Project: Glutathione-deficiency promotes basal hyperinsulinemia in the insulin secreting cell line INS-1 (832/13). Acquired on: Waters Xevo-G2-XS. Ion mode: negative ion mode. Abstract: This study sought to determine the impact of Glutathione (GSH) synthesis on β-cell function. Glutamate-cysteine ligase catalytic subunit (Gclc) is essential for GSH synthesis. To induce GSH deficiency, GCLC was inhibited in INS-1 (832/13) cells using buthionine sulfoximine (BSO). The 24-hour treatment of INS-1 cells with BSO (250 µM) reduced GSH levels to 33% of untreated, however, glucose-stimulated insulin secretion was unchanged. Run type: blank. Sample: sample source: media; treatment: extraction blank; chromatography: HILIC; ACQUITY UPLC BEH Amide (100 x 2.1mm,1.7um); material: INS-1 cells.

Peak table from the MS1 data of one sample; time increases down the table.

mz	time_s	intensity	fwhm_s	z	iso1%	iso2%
119.042	157	9.7e3	5	-	-	-
192.065	157	9.5e3	7	-	-	-
155.911	157	9.2e3	3	-	-	-
157.907	157	6.8e3	4	1	15	-
249.122	157	6.3e3	4	-	-	-
398.103	157	2.8e4	59	-	-	-
248.973	157	2.2e4	36	-	-	-
140.047	157	1.8e4	6	-	-	-
510.116	157	5.5e3	14	-	-	-
470.141	157	4.2e3	6	-	-	-
119.974	157	3.9e3	29	-	-	-
159.844	158	2.0e4	48	-	-	-
178.841	158	8.0e3	31	-	-	-
208.933	158	6.9e3	15	-	-	-
194.904	158	4.9e3	4	-	-	-
135.030	158	8.3e3	6	-	-	-
292.206	158	4.1e3	8	-	-	-
139.043	158	5.8e3	1	-	-	-
519.149	158	5.7e3	5	1	35	-
148.076	158	4.3e3	7	-	-	-
497.167	159	2.4e4	4	1	28	15
309.089	159	1.9e4	5	-	-	-
265.096	159	1.0e4	2	-	-	-
176.842	159	4.9e3	38	-	-	-
423.100	159	4.0e3	5	-	-	-
315.093	159	3.8e3	7	-	-	-
424.101	159	3.7e3	5	1	44	-
418.069	159	5.9e3	4	-	-	-
414.069	159	5.2e3	4	-	-	-
416.072	160	1.8e4	4	-	-	-
415.070	160	1.4e4	4	-	-	-
417.070	160	5.6e3	4	-	-	-
458.073	160	3.8e3	6	-	-	-
313.236	160	9.7e3	4	1	20	-
266.996	160	6.2e3	8	-	-	-
282.956	160	5.1e3	3	-	-	-
562.046	160	3.7e3	4	-	-	-
252.940	161	1.2e4	31	-	-	-
242.962	161	9.4e3	7	-	-	-
464.314	161	4.1e3	9	1	36	-
277.933	161	4.0e3	2	-	-	-
136.891	161	7.0e3	30	-	-	-
276.065	161	4.2e3	9	-	-	-
483.150	162	5.4e3	5	-	-	-
275.933	162	5.0e3	8	-	-	-
254.937	162	4.4e3	31	-	-	-
265.046	162	5.9e3	3	-	-	-
356.093	162	5.2e3	60	-	-	-
835.480	163	3.6e3	11	-	-	-
206.081	163	2.5e4	10	-	-	-
300.067	163	6.9e3	25	-	-	-
232.925	163	8.3e3	5	-	-	-
531.307	163	7.4e3	3	-	-	-
608.330	163	7.0e3	6	-	-	-
530.306	164	3.1e4	2	-	-	-
606.327	164	2.4e4	6	1	28	-
497.167	164	3.7e3	9	-	-	-
602.301	165	1.2e4	5	1	36	-
552.307	165	1.2e4	4	1	33	-
318.885	165	3.9e3	6	-	-	-
604.315	165	3.0e4	5	1	30	-
235.074	165	6.8e3	6	-	-	-
400.101	165	1.1e4	60	-	-	-
232.922	165	8.6e3	2	1	27	-
265.049	165	6.4e3	3	-	-	-
327.067	165	3.6e3	8	-	-	-
578.302	166	4.8e4	5	1	28	-
282.960	166	5.5e3	3	-	-	-
580.313	166	4.7e4	5	1	26	29
311.168	166	1.6e4	25	-	-	-
399.104	166	8.9e3	20	-	-	-
508.569	166	5.3e3	3	-	-	-
262.084	166	4.6e3	7	-	-	-
164.070	166	3.6e3	14	-	-	-
558.569	167	4.8e3	3	-	-	-
734.200	167	4.4e3	7	1	34	51
385.128	167	2.4e4	4	1	24	15
285.127	167	1.3e4	6	1	19	-
663.568	167	9.4e3	7	1	44	15
283.263	167	8.0e3	6	1	20	-
307.112	167	2.6e4	3	1	20	-
285.123	167	1.3e4	7	-	-	-
616.282	167	3.8e3	3	-	-	-
473.145	168	8.5e3	8	1	31	-
281.247	168	5.6e3	3	-	-	-
277.936	168	4.7e3	2	-	-	-
261.134	169	5.2e3	10	-	-	-
544.316	169	1.5e4	5	1	28	35
265.049	169	6.9e3	3	-	-	-
213.017	169	1.8e4	4	-	-	-
494.324	169	1.5e4	5	1	23	-
215.015	169	6.1e3	5	-	-	-
235.077	169	5.5e3	7	-	-	-
284.087	169	5.4e3	2	-	-	-
316.992	169	4.0e3	4	-	-	-
260.069	169	3.9e3	8	-	-	-
469.140	170	1.7e4	59	-	-	-
342.077	170	7.7e3	58	-	-	-
504.538	170	6.9e3	3	-	-	-
279.231	170	6.6e3	4	-	-	-
